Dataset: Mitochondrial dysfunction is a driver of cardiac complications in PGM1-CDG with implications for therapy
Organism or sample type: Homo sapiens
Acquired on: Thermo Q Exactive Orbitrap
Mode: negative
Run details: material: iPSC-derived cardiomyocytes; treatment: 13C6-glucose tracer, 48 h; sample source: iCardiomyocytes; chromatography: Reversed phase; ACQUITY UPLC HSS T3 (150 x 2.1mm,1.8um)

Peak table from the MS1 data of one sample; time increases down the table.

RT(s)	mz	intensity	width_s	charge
469	89.926	4.6e5	89	-
469	238.969	2.0e6	98	-
469	160.893	5.6e5	77	-
471	130.087	4.7e5	76	-
471	234.135	4.4e5	95	-
472	280.168	6.0e5	58	-
473	213.908	2.1e6	69	-
473	299.006	7.3e5	64	-
473	208.950	4.9e6	58	-
474	318.974	2.0e6	70	-
474	174.114	1.0e6	99	-
474	290.953	1.1e6	69	-
474	260.975	4.7e5	51	-
477	115.921	7.4e6	8	-
477	354.176	5.5e5	165	-
477	317.976	7.2e6	67	1
477	300.127	2.4e6	79	-
477	99.926	1.4e6	115	-
477	237.974	9.2e5	98	-
477	306.192	5.5e5	179	-
478	174.947	4.5e5	72	-
479	122.061	4.7e5	117	-
481	212.910	1.1e6	74	-
481	156.001	6.0e5	72	-
482	158.119	6.2e6	65	1
482	89.025	2.2e6	107	-
482	218.140	2.2e6	105	-
482	94.981	2.0e6	72	-
482	262.166	1.5e6	175	-
482	238.870	5.6e5	61	-
482	221.955	4.5e5	88	-
482	334.080	4.4e5	53	-
482	155.002	1.1e7	22	-
482	75.009	1.7e6	145	-
482	207.952	8.9e5	93	-
482	240.871	7.6e5	62	-
482	401.130	5.6e5	62	-
482	234.872	5.0e5	55	-
482	171.030	4.5e5	46	-
482	283.028	4.5e5	59	-
483	178.973	2.6e6	59	-
483	399.979	1.2e6	61	1
483	172.958	9.3e5	62	-
483	305.022	6.5e5	59	-
483	175.962	6.4e5	91	-
483	219.979	6.3e5	53	-
483	218.981	6.2e5	56	-
484	145.062	1.3e6	74	-
484	398.982	1.0e6	65	-
484	217.003	4.6e6	81	-
485	335.078	7.3e5	56	-
485	201.071	5.4e5	48	-
486	114.934	1.7e6	91	-
486	445.053	1.4e6	15	1
486	156.991	1.1e6	72	-
486	159.894	5.9e5	70	-
487	236.971	1.3e7	23	-
487	155.002	1.0e7	12	-
487	223.020	2.9e6	65	-
487	185.043	2.4e6	42	-
487	201.026	2.0e6	74	-
487	140.012	1.8e6	81	-
487	162.894	8.5e5	75	-
487	240.122	7.7e5	51	-
487	237.971	5.9e5	93	-
487	156.895	5.5e5	74	-
487	237.871	5.1e5	59	-
488	103.040	7.5e6	54	1
488	87.009	3.0e6	46	1
488	169.012	9.9e5	40	-
488	316.121	5.6e5	101	-
488	96.970	1.0e7	58	-
488	117.929	3.9e6	52	-
488	142.020	1.6e6	69	-
488	118.927	9.9e5	85	-
489	115.921	8.8e6	23	-
492	100.934	1.9e6	93	-
495	184.906	8.8e5	23	-
495	160.999	6.1e5	16	-
495	292.934	7.4e5	17	-
496	293.932	2.4e6	20	-
497	116.973	3.0e6	30	-
497	295.929	7.4e5	20	-
498	134.895	8.3e6	5	-
498	132.954	8.2e5	29	-
499	211.929	7.3e6	32	-
499	298.142	2.5e6	45	1
499	213.926	2.4e6	30	1
499	118.970	1.1e6	29	-
499	187.885	5.5e6	8	-
499	330.132	7.0e5	57	-
500	124.895	4.5e5	30	-
500	134.895	1.2e7	3	-
501	232.087	1.4e6	36	-
501	192.959	5.0e5	30	-
502	115.921	8.2e6	3	-
502	187.885	5.6e6	27	-
502	234.085	9.1e5	36	-
502	215.033	4.4e5	41	-
502	164.838	1.2e6	10	-
504	130.957	2.0e6	30	-
504	191.879	6.3e5	30	-
505	165.837	9.1e6	10	-
505	115.921	9.1e6	11	-
505	127.874	4.0e6	8	-
505	189.882	3.9e6	32	-
505	92.928	2.6e6	33	-
505	130.869	1.0e6	26	-
505	160.861	5.1e5	25	-
505	128.872	1.6e6	29	-
505	194.095	1.5e6	45	1
506	214.924	9.9e5	37	-
506	94.925	1.9e6	34	-
506	274.152	1.3e6	34	-
507	212.928	1.1e6	15	-
508	96.970	1.0e7	2	-
508	139.043	3.1e6	13	-
509	119.035	6.2e6	13	-
510	141.017	1.4e7	6	-
510	163.840	9.9e6	34	-
510	165.837	9.6e6	19	-
510	162.843	6.2e6	30	-
510	164.839	4.7e6	12	-
510	272.155	2.0e6	35	1
510	132.924	1.3e6	101	-
510	188.884	1.3e6	34	-
510	190.879	6.1e5	33	-
510	188.882	5.7e5	34	-
510	180.860	5.2e5	30	-
510	136.892	8.2e6	11	-
510	210.931	6.3e6	38	1
510	127.874	4.3e6	24	-
510	139.043	3.5e6	15	-
510	167.834	3.0e6	34	-
510	129.871	2.7e6	32	-
510	186.887	2.3e6	27	-
510	166.835	2.0e6	30	-
510	129.869	1.6e6	31	-
510	166.836	1.4e6	31	-
510	131.866	1.1e6	30	-
510	168.832	9.4e5	29	-
511	131.944	4.7e5	73	-
513	164.839	4.6e6	3	-
513	96.970	1.4e7	3	-
513	136.892	9.2e6	3	-
514	70.946	7.1e6	12	-
514	141.017	1.0e7	4	-
514	212.928	1.1e6	22	-
516	135.895	4.1e6	13	-
516	70.946	8.4e6	2	-
516	72.943	8.1e6	14	-
518	136.892	1.4e7	4	-
518	70.946	8.7e6	2	-
518	119.035	5.6e6	6	-
519	164.839	4.5e6	13	-
519	216.093	1.7e6	33	1
520	146.028	1.7e6	13	1
523	182.005	5.6e5	13	-
523	191.056	6.8e5	9	-
524	70.946	1.1e7	9	-
524	135.895	6.6e6	10	-
524	245.043	2.8e6	5	1
524	251.063	2.1e6	5	-
524	248.053	8.1e5	5	-
526	195.811	7.6e6	13	-
527	132.946	1.3e7	10	-
527	165.837	8.2e6	6	-
527	214.113	5.8e5	34	-
527	197.808	1.0e7	13	-
527	199.805	5.1e6	16	-
528	72.943	1.2e7	15	-
528	132.900	3.6e6	14	-
528	119.035	5.7e6	19	-
528	225.840	2.0e6	18	-
528	227.837	1.3e6	17	-
528	317.128	4.9e5	5	-
529	78.959	7.5e6	4	-
529	265.042	5.4e6	8	-
529	191.861	4.6e5	17	-
529	264.039	4.4e5	8	-
530	135.895	8.4e6	4	-
530	134.943	6.5e6	4	-
530	189.864	1.4e6	23	-
530	174.947	6.0e5	9	-
530	363.018	1.8e6	11	-
530	399.948	1.5e6	24	1
530	460.996	6.2e5	10	-
531	197.808	9.5e6	2	-
531	194.900	4.5e5	6	-
532	176.936	1.3e7	3	-
532	134.943	9.8e6	4	-
532	196.895	8.7e6	5	-
533	292.923	1.4e7	7	-
533	78.959	1.3e7	6	-
533	390.899	3.4e6	6	-
533	197.895	1.0e6	7	1
533	188.866	1.0e6	30	-
533	586.855	7.0e5	6	-
534	135.895	1.1e7	4	1
534	488.877	1.4e6	6	-
